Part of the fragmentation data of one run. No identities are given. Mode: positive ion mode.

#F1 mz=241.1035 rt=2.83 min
110.060	8
137.093	8
177.126	6
179.093	8
241.101	100

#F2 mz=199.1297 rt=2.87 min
93.056	5
95.080	2
102.950	4
111.078	5
118.061	4
125.000	5
125.059	2
127.040	5
127.071	4
135.116	3
141.089	3
145.101	3
152.115	4
155.143	7
156.141	4
164.134	3
169.088	4
175.071	6
181.082	4
183.137	10
199.130	100

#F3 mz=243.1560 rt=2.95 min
79.052	3
107.084	3
113.057	2
243.156	100

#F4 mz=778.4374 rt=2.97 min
96.080	3
129.114	3
137.059	3
151.061	2
169.097	5
177.028	3
194.126	3
195.109	2
195.131	3
207.091	3
279.115	3
280.045	3
308.172	4
309.196	8
334.187	5
335.205	3
352.217	3
450.269	3
478.264	3
492.267	4
565.307	3
578.300	3
595.193	3
636.346	3
653.399	3
670.281	4
691.391	3
733.407	4
736.436	3
750.440	4
761.412	6
762.411	3
763.397	3
764.871	3
775.173	3
778.437	100

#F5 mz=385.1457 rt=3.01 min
87.042	10
93.066	8
101.063	9
137.134	10
147.077	13
157.087	11
165.077	11
167.065	12
177.053	32
179.106	9
189.132	8
195.068	8
207.064	10
225.076	10
245.177	7
257.095	9
268.040	13
295.010	7
302.136	11
304.070	6
307.101	12
314.016	9
379.414	5
383.166	15
383.204	8
385.145	100

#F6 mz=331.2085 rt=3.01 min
329.193	31
331.208	100

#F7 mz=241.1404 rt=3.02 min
74.948	3
91.048	3
131.085	3
163.031	3
177.094	2
183.135	3
195.064	2
205.132	3
207.133	2
239.151	2
241.139	100

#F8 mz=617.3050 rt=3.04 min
119.047	14
121.066	14
135.038	10
135.116	12
145.030	13
149.092	12
153.023	26
175.039	12
177.054	24
181.010	10
183.125	15
185.093	11
189.058	13
199.042	12
206.045	14
207.067	13
209.112	15
226.923	10
251.080	10
263.113	10
279.074	19
303.080	12
305.141	13
305.204	13
320.061	10
351.143	10
354.236	13
364.171	13
373.182	18
375.054	10
390.117	11
393.115	10
421.156	11
549.144	12
586.158	11
617.308	100

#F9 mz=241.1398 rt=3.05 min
99.031	7
150.962	5
174.025	8
207.098	4
223.136	5
241.140	100

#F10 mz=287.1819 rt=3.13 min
107.087	6
111.116	2
114.052	3
117.030	3
129.093	3
137.082	4
142.999	4
145.006	3
149.129	3
185.007	3
196.188	4
200.069	5
202.987	3
246.084	4
252.136	6
253.154	4
253.173	3
258.035	3
285.161	14
287.179	100

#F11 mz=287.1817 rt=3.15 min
99.077	3
105.969	2
107.094	5
108.846	2
109.098	5
145.099	3
146.028	6
146.110	5
149.140	7
157.083	2
175.074	4
177.135	6
183.059	3
183.202	5
184.086	6
185.019	4
185.169	5
202.038	3
211.043	7
263.020	5
285.164	13
287.179	100

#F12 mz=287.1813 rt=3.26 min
97.066	4
99.042	4
105.033	8
117.091	6
143.141	5
183.141	8
187.986	6
189.005	4
208.060	7
215.013	8
215.137	8
229.074	3
232.983	5
236.977	8
241.072	4
245.003	8
251.206	4
263.079	6
269.009	3
270.080	6
283.086	5
285.172	23
287.184	100

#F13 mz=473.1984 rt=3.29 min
109.097	3
145.028	4
147.112	4
156.978	4
177.052	16
177.109	3
215.064	3
225.152	2
230.138	2
233.049	3
249.004	3
249.082	3
253.184	2
307.179	2
317.076	4
319.109	3
328.148	2
336.098	4
338.104	3
339.049	3
341.134	3
375.188	3
385.142	2
394.188	3
396.189	3
402.156	3
457.850	4
470.242	2
471.184	2
473.198	100

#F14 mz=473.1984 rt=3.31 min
97.070	6
105.032	4
109.111	9
123.109	5
124.010	6
133.084	6
149.091	6
150.025	6
165.091	5
177.051	29
179.061	5
191.151	6
205.078	9
215.028	5
247.148	5
274.174	5
275.095	5
285.096	4
293.093	4
293.196	5
297.041	4
309.198	4
309.679	7
316.128	5
321.177	6
338.005	5
346.149	6
393.200	5
434.199	4
440.230	6
445.117	5
455.260	4
471.172	9
471.203	5
471.280	5
473.198	100

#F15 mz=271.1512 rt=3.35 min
83.046	10
83.084	8
95.084	10
105.067	9
147.040	19
165.090	10
179.115	4
210.183	23
211.186	9
227.218	11
237.153	7
241.043	5
255.175	7
262.087	11
269.137	9
271.149	100

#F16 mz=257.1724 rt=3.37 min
81.059	9
99.078	8
133.100	8
137.075	6
139.047	9
177.055	8
203.143	6
223.119	7
255.157	5
257.173	100

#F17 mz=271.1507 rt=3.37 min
81.070	13
131.083	7
141.091	15
148.989	7
153.076	17
154.036	9
155.067	9
157.080	6
161.128	7
177.052	9
178.993	9
187.145	8
190.151	17
197.113	9
209.118	7
215.017	8
227.212	8
250.084	9
252.084	5
269.132	10
271.150	100

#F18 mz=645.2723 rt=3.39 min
91.035	5
124.037	4
133.076	4
156.078	4
157.036	5
165.127	3
181.100	6
182.030	6
207.062	5
213.110	4
221.011	3
221.105	6
241.104	4
250.124	6
254.053	3
257.108	6
279.059	5
281.172	5
281.196	6
287.123	5
291.073	5
307.106	5
313.132	4
317.054	4
331.116	4
363.263	5
389.126	4
391.046	4
393.153	5
483.220	20
521.154	4
535.128	5
606.276	5
642.265	4
643.764	5
645.272	100

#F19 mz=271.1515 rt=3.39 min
124.954	5
134.104	6
135.074	8
137.096	10
138.097	5
143.004	5
158.994	8
166.063	8
169.085	6
189.156	6
201.166	8
208.152	6
211.028	5
224.050	4
230.197	7
235.117	5
243.128	8
253.147	9
267.006	7
269.113	6
269.173	5
271.151	100

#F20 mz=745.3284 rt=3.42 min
82.034	8
87.041	8
115.084	8
117.057	8
120.079	14
138.051	8
146.060	7
165.105	7
168.077	8
173.061	7
174.055	28
178.134	8
191.070	11
199.137	8
207.064	20
212.156	9
215.109	10
243.132	8
246.078	8
253.112	8
316.134	11
332.115	15
347.092	8
385.180	9
412.219	13
413.191	14
414.185	12
423.179	9
430.202	10
532.257	18
619.268	9
620.274	8
674.294	14
717.334	33
718.341	20
745.329	100

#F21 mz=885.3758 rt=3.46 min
116.070	13
118.076	12
146.059	40
153.007	9
157.074	9
167.065	14
173.069	12
177.050	12
184.094	9
193.052	10
201.010	8
224.103	8
240.113	13
250.120	9
260.106	10
261.192	8
262.127	8
271.102	9
276.099	14
285.174	10
286.152	9
300.139	14
317.070	12
330.142	50
330.182	9
385.180	20
393.153	13
395.162	9
436.421	9
452.155	9
461.104	10
530.231	9
535.120	10
544.220	12
766.691	10
885.367	100

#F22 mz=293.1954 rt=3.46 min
101.058	100
102.064	5
174.997	11
175.129	5
187.111	6
188.077	6
199.145	5
205.099	7
215.137	6
217.150	6
224.108	7
233.112	8
235.970	5
257.204	12
265.042	5
274.115	7
277.180	8

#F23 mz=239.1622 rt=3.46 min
113.093	8
165.087	6
203.162	5
215.060	4
221.153	6
223.165	7
239.162	100

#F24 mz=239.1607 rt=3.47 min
80.083	4
102.062	6
102.094	4
125.097	4
135.115	4
136.123	8
137.130	4
138.054	5
145.028	4
151.056	6
161.050	5
163.114	6
165.116	6
169.092	5
177.053	10
181.099	4
182.039	6
189.011	6
190.123	5
196.082	6
201.125	6
202.106	4
214.105	7
214.155	4
223.135	5
224.988	6
231.094	4
232.043	4
232.088	4
237.141	5
239.161	100

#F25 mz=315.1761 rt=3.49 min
95.083	2
101.057	1
105.032	6
123.115	1
129.018	2
140.140	1
149.058	5
175.142	1
177.053	3
183.143	1
187.008	1
187.073	1
198.019	1
202.118	3
202.785	1
205.019	2
207.065	1
211.131	1
213.090	1
215.092	2
237.145	1
250.159	2
251.982	1
255.156	2
263.009	1
271.171	1
273.239	1
275.092	1
281.089	2
284.852	2
305.866	1
307.066	1
313.159	32
313.191	11
315.176	100

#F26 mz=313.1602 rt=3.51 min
84.086	4
93.072	7
94.063	6
99.044	6
109.067	4
121.100	19
123.119	5
128.057	6
145.034	13
149.053	7
149.101	4
174.972	5
183.114	4
189.025	9
202.983	4
217.039	5
222.150	4
225.041	5
271.043	4
273.156	5
311.163	7
313.159	100

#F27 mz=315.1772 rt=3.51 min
83.058	8
85.075	5
102.062	7
105.030	12
116.987	6
145.030	6
147.042	3
149.062	4
163.130	5
174.099	7
174.994	4
197.107	6
198.077	6
225.187	5
230.995	6
242.145	6
254.137	5
255.163	13
282.079	5
286.068	4
302.074	6
313.118	6
313.157	67
313.206	22
315.173	100

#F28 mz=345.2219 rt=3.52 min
109.099	4
149.134	5
158.990	6
169.121	6
175.022	5
191.032	5
197.073	4
207.055	5
217.061	7
254.050	4
255.117	4
273.161	8
287.004	5
291.107	4
292.170	3
297.036	5
299.144	6
311.182	4
330.073	3
343.169	4
343.209	24
343.255	5
343.374	3
345.222	100

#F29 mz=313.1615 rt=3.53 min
81.070	2
83.046	3
85.029	3
95.084	3
121.099	4
122.105	2
123.117	2
139.074	2
144.083	3
149.061	5
153.090	2
161.018	2
161.120	3
173.964	1
195.137	2
197.110	2
205.062	2
210.132	2
235.142	2
254.154	1
275.124	1
282.140	3
287.049	2
293.194	2
311.189	2
313.160	100

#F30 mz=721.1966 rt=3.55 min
95.048	4
105.071	5
114.052	4
119.054	5
119.082	4
127.048	4
147.045	18
149.096	3
167.116	4
175.036	28
176.044	5
177.053	6
177.093	4
179.065	5
181.113	4
207.024	4
207.063	100
208.067	15
226.210	3
229.079	4
277.046	4
288.099	4
295.096	4
299.182	4
316.058	4
317.058	4
341.119	4
349.254	3
381.208	4
382.113	3
383.178	4
413.117	6
475.293	3
518.180	8
573.174	4
718.403	4

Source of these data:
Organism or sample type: Citrus sinensis
Instrument: maXis 4G
Preparation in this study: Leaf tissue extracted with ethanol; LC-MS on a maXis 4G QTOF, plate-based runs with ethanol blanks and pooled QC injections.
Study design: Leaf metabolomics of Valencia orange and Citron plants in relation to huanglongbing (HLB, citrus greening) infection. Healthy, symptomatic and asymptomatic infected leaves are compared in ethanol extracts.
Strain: Valencia orange
Material: leaf
Extract: ethanol
Dataset: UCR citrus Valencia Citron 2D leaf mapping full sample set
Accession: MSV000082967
